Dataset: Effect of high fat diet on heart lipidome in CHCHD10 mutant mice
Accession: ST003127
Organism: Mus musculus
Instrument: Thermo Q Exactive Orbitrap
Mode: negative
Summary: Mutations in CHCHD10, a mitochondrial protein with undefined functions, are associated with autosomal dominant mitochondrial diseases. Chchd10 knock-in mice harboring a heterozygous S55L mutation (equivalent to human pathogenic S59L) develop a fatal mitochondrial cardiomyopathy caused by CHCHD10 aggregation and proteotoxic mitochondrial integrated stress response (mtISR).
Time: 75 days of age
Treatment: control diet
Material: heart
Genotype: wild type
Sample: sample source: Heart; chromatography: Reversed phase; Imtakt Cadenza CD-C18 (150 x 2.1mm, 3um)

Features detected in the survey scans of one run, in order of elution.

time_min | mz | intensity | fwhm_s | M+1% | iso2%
5.21 | 625.2308 | 7.5e4 | 9 | - | -
5.21 | 698.5244 | 6.4e4 | 5 | - | -
5.21 | 734.2614 | 6.4e4 | 6 | - | -
5.21 | 1165.5871 | 6.3e4 | 6 | - | -
5.21 | 740.2801 | 6.1e4 | 7 | - | -
5.21 | 744.2151 | 5.1e4 | 11 | - | -
5.21 | 1166.9920 | 4.9e4 | 9 | - | -
5.21 | 776.2778 | 4.6e4 | 9 | - | -
5.21 | 786.2762 | 4.5e4 | 11 | - | -
5.23 | 622.2553 | 4.7e5 | 8 | 27 | -
5.23 | 605.3214 | 4.6e5 | 8 | 29 | -
5.23 | 1091.6118 | 3.7e5 | 7 | 68 | 18
5.23 | 528.3093 | 3.6e5 | 8 | 29 | -
5.23 | 640.3020 | 3.1e5 | 8 | 27 | -
5.23 | 578.3021 | 2.6e5 | 9 | 26 | 34
5.23 | 231.9317 | 2.0e5 | 63 | - | -
5.23 | 608.2390 | 1.9e5 | 11 | - | -
5.23 | 850.4703 | 1.6e5 | 8 | 48 | -
5.23 | 722.2239 | 1.5e5 | 9 | 30 | -
5.23 | 1135.5976 | 1.5e5 | 6 | 93 | -
5.23 | 672.2081 | 1.3e5 | 7 | 40 | 32
5.23 | 1155.6635 | 1.3e5 | 7 | 50 | -
5.23 | 724.3061 | 1.2e5 | 12 | 49 | -
5.23 | 718.2897 | 1.1e5 | 8 | 18 | -
5.23 | 1131.6643 | 1.1e5 | 7 | 75 | -
5.23 | 736.2620 | 9.9e4 | 8 | 24 | -
5.23 | 673.3102 | 9.6e4 | 9 | - | -
5.23 | 665.2054 | 9.5e4 | 6 | - | -
5.23 | 624.2018 | 9.4e4 | 8 | 54 | -
5.23 | 708.2889 | 9.1e4 | 8 | 46 | -
5.23 | 670.2090 | 6.8e4 | 9 | - | -
5.23 | 669.2044 | 6.4e4 | 9 | - | -
5.23 | 1139.5333 | 6.1e4 | 5 | - | -
5.23 | 650.2254 | 5.5e4 | 7 | - | -
5.23 | 738.1970 | 5.5e4 | 7 | - | -
5.23 | 1087.5198 | 5.3e4 | 6 | - | -
5.23 | 790.2117 | 5.1e4 | 7 | - | -
5.23 | 221.1546 | 5.1e4 | 11 | - | -
5.23 | 733.2591 | 4.8e4 | 8 | - | -
5.23 | 450.2630 | 4.8e4 | 7 | - | -
5.23 | 523.9703 | 4.7e4 | 7 | - | -
5.23 | 1187.5676 | 4.6e4 | 8 | - | -
5.25 | 1071.5465 | 3.2e5 | 6 | 69 | 18
5.25 | 644.2374 | 2.9e5 | 9 | 32 | -
5.25 | 654.2368 | 2.9e5 | 9 | 32 | -
5.25 | 660.2538 | 2.7e5 | 15 | 36 | 8
5.25 | 640.3267 | 2.0e5 | 7 | 33 | -
5.25 | 582.2369 | 1.5e5 | 16 | 34 | -
5.25 | 323.1898 | 1.3e5 | 7 | - | -
5.25 | 327.2330 | 1.1e5 | 8 | - | -
5.25 | 672.2921 | 1.1e5 | 11 | - | -
5.25 | 728.2410 | 9.4e4 | 12 | 25 | -
5.25 | 1159.5968 | 9.1e4 | 5 | 53 | -
5.25 | 1017.5957 | 7.9e4 | 6 | - | -
5.25 | 677.2439 | 7.2e4 | 11 | - | -
5.25 | 712.2240 | 6.9e4 | 13 | 36 | -
5.25 | 614.2478 | 6.2e4 | 5 | - | -
5.25 | 1152.5854 | 5.8e4 | 6 | - | -
5.25 | 646.2891 | 5.8e4 | 8 | - | -
5.25 | 711.2127 | 5.7e4 | 7 | - | -
5.25 | 524.5969 | 4.8e4 | 8 | - | -
5.25 | 1169.5218 | 4.8e4 | 6 | - | -
5.25 | 362.8756 | 4.7e4 | 27 | - | -
5.25 | 649.2918 | 4.5e4 | 6 | - | -
5.27 | 509.2667 | 2.2e5 | 8 | 35 | -
5.27 | 676.2269 | 8.5e4 | 11 | - | -
5.29 | 611.3137 | 2.7e5 | 8 | - | -
5.29 | 478.2944 | 6.5e4 | 9 | 26 | -
5.29 | 873.4557 | 5.0e4 | 8 | - | -
5.31 | 319.2278 | 5.5e4 | 11 | - | -
5.31 | 528.2876 | 4.6e4 | 9 | - | -
5.33 | 241.1811 | 4.5e5 | 7 | 13 | -
5.33 | 565.2727 | 3.1e5 | 9 | 26 | -
5.33 | 606.3025 | 6.4e4 | 9 | 44 | -
5.33 | 343.2280 | 6.3e4 | 9 | - | -
5.35 | 621.3050 | 3.8e5 | 8 | 26 | -
5.35 | 616.3029 | 2.5e5 | 8 | 33 | -
5.35 | 694.2891 | 1.2e5 | 8 | 32 | -
5.35 | 533.2888 | 1.2e5 | 7 | 37 | -
5.35 | 648.2925 | 1.1e5 | 8 | - | -
5.35 | 1083.6643 | 1.0e5 | 6 | 61 | -
5.35 | 546.2855 | 9.1e4 | 7 | 22 | -
5.35 | 684.2897 | 8.6e4 | 7 | 35 | -
5.35 | 1107.6636 | 6.1e4 | 9 | - | -
5.35 | 291.1605 | 5.5e4 | 12 | - | -
5.35 | 309.1691 | 5.2e4 | 8 | - | -
5.35 | 1151.6502 | 4.5e4 | 5 | - | -
5.37 | 581.3213 | 4.4e5 | 7 | 28 | 8
5.37 | 504.3098 | 3.5e5 | 7 | 30 | 3
5.37 | 297.2435 | 3.4e5 | 14 | 26 | -
5.37 | 1043.6117 | 2.9e5 | 9 | 57 | 24
5.37 | 486.3438 | 2.6e5 | 13 | 37 | 4
5.37 | 554.3021 | 2.3e5 | 7 | 42 | 37
5.37 | 700.3062 | 1.6e5 | 7 | - | -
5.37 | 649.3101 | 8.1e4 | 7 | 36 | -
5.37 | 1111.5988 | 5.7e4 | 11 | 90 | -
5.37 | 712.2620 | 5.1e4 | 7 | - | -
5.37 | 717.2962 | 4.8e4 | 6 | - | -
5.39 | 557.2883 | 2.3e5 | 8 | 33 | -
5.39 | 844.5172 | 8.8e4 | 8 | 41 | -
5.39 | 1093.6255 | 7.5e4 | 7 | - | -
5.39 | 762.2772 | 5.9e4 | 7 | - | -
5.39 | 716.2793 | 5.2e4 | 7 | - | -
5.41 | 682.3345 | 1.5e5 | 8 | 42 | -
5.41 | 631.3372 | 1.1e5 | 7 | - | -
5.41 | 1019.6117 | 1.1e5 | 6 | 64 | -
5.41 | 554.3277 | 7.5e4 | 8 | 33 | 90
5.41 | 666.3191 | 5.6e4 | 7 | - | -
5.41 | 604.3196 | 4.8e4 | 8 | - | -
5.42 | 1025.5651 | 1.5e5 | 6 | 78 | 28
5.42 | 647.3205 | 1.5e5 | 6 | 36 | -
5.42 | 630.2368 | 1.0e5 | 7 | 27 | -
5.42 | 1047.5476 | 1.0e5 | 6 | 45 | -
5.42 | 433.2364 | 8.7e4 | 7 | 18 | -
5.42 | 303.2332 | 5.4e4 | 9 | - | -
5.44 | 450.2630 | 4.1e5 | 8 | 23 | -
5.44 | 585.2572 | 2.4e5 | 7 | 29 | -
5.44 | 636.2542 | 1.6e5 | 8 | 48 | -
5.44 | 598.2559 | 1.4e5 | 8 | 31 | -
5.44 | 620.2616 | 1.2e5 | 7 | 36 | -
5.44 | 584.2389 | 1.0e5 | 8 | - | -
5.44 | 620.2370 | 9.2e4 | 8 | 32 | -
5.44 | 558.2373 | 8.6e4 | 8 | 30 | -
5.44 | 616.3266 | 8.4e4 | 7 | 36 | -
5.44 | 1001.5645 | 8.1e4 | 6 | 61 | -
5.44 | 596.3350 | 7.2e4 | 6 | 42 | -
5.44 | 1069.6248 | 5.2e4 | 6 | 55 | -
5.44 | 704.2427 | 5.2e4 | 8 | - | -
5.44 | 698.2250 | 5.1e4 | 9 | 56 | -
5.44 | 1023.5477 | 5.1e4 | 5 | 55 | -
5.44 | 652.2271 | 4.5e4 | 8 | - | -
5.46 | 526.3864 | 3.2e5 | 11 | 32 | -
5.46 | 485.2676 | 1.2e5 | 8 | 35 | -
5.48 | 509.3961 | 1.7e5 | 11 | 33 | -
5.48 | 367.2161 | 7.9e4 | 8 | - | -
5.48 | 499.3681 | 5.1e4 | 9 | 35 | 40
5.50 | 653.3023 | 2.8e5 | 7 | 31 | -
5.50 | 532.3606 | 4.4e4 | 6 | - | -
5.52 | 267.1967 | 3.7e5 | 7 | 21 | -
5.54 | 591.2881 | 4.3e5 | 9 | 30 | 6
5.54 | 684.2901 | 9.6e4 | 9 | 40 | -
5.54 | 639.2792 | 7.3e4 | 7 | 21 | -
5.54 | 566.3130 | 7.1e4 | 7 | 42 | -
5.54 | 768.2940 | 6.8e4 | 9 | 33 | -
5.54 | 717.2975 | 6.4e4 | 9 | - | -
5.54 | 561.2571 | 6.4e4 | 7 | - | -
5.54 | 294.1792 | 4.5e4 | 33 | - | -
5.54 | 545.2707 | 4.5e4 | 7 | - | -
5.56 | 581.3214 | 5.5e5 | 8 | 30 | 7
5.56 | 504.3102 | 3.9e5 | 7 | 33 | -
5.56 | 554.3025 | 3.1e5 | 7 | 27 | 26
5.56 | 700.3064 | 2.7e5 | 7 | 31 | 8
5.56 | 616.3031 | 2.6e5 | 8 | - | -
5.56 | 648.2929 | 1.3e5 | 8 | - | -
5.56 | 694.2896 | 1.2e5 | 8 | 34 | 17
5.56 | 1083.6644 | 1.2e5 | 6 | 63 | 24
5.56 | 649.3114 | 1.2e5 | 8 | 41 | -
5.56 | 622.2892 | 9.0e4 | 8 | 35 | 34
5.56 | 995.6128 | 7.5e4 | 6 | - | -
5.56 | 762.2773 | 7.3e4 | 9 | - | -
5.56 | 712.2617 | 6.2e4 | 8 | 31 | -
5.56 | 1151.6525 | 6.0e4 | 6 | - | -
5.56 | 716.2808 | 5.9e4 | 8 | - | -
5.56 | 387.2155 | 5.5e4 | 7 | - | -
5.56 | 709.2557 | 5.4e4 | 8 | 69 | -
5.56 | 323.2594 | 5.1e4 | 11 | - | -
5.56 | 948.3724 | 4.8e4 | 11 | 52 | -
5.56 | 415.2257 | 4.5e4 | 7 | - | -
5.58 | 461.2680 | 2.1e5 | 8 | 30 | -
5.58 | 594.2822 | 6.8e4 | 7 | 27 | -
5.58 | 752.2782 | 5.0e4 | 8 | - | -
5.58 | 411.2425 | 4.7e4 | 8 | - | -
5.58 | 496.2688 | 4.6e4 | 8 | 32 | -
5.60 | 484.2766 | 6.1e4 | 6 | - | -
5.62 | 528.2737 | 3.1e5 | 8 | 32 | 6
5.62 | 526.3156 | 1.9e5 | 7 | 35 | -
5.62 | 858.5340 | 5.5e4 | 9 | 47 | -
5.64 | 567.2881 | 1.5e5 | 9 | 30 | -
5.66 | 407.1878 | 2.2e5 | 12 | 23 | -
5.66 | 424.1781 | 1.8e5 | 19 | 24 | -
5.66 | 520.2703 | 1.7e5 | 7 | 27 | -
5.66 | 493.2515 | 5.0e4 | 11 | - | -
5.68 | 362.2375 | 3.5e5 | 7 | 19 | -
5.68 | 658.3352 | 1.3e5 | 8 | 30 | -
5.68 | 663.3461 | 8.3e4 | 7 | 31 | -
5.68 | 665.2929 | 8.3e4 | 7 | - | -
5.68 | 416.3388 | 8.2e4 | 7 | 26 | -
5.68 | 607.3380 | 7.6e4 | 7 | - | -
5.70 | 682.3348 | 4.7e5 | 8 | 35 | 7
5.70 | 631.3375 | 2.9e5 | 7 | 26 | 8
5.70 | 801.9854 | 2.1e5 | 7 | 18 | -
5.70 | 617.3046 | 1.8e5 | 12 | 29 | -
5.70 | 750.3223 | 1.4e5 | 7 | 37 | -
5.70 | 666.3204 | 1.3e5 | 8 | 37 | -
5.70 | 604.3189 | 1.3e5 | 7 | - | -
5.70 | 554.3252 | 8.7e4 | 8 | 56 | -
5.70 | 784.9946 | 8.6e4 | 7 | - | -
5.70 | 699.3264 | 8.2e4 | 8 | - | -
5.70 | 641.3045 | 7.6e4 | 10 | 41 | -
5.70 | 744.3053 | 7.5e4 | 8 | 40 | -
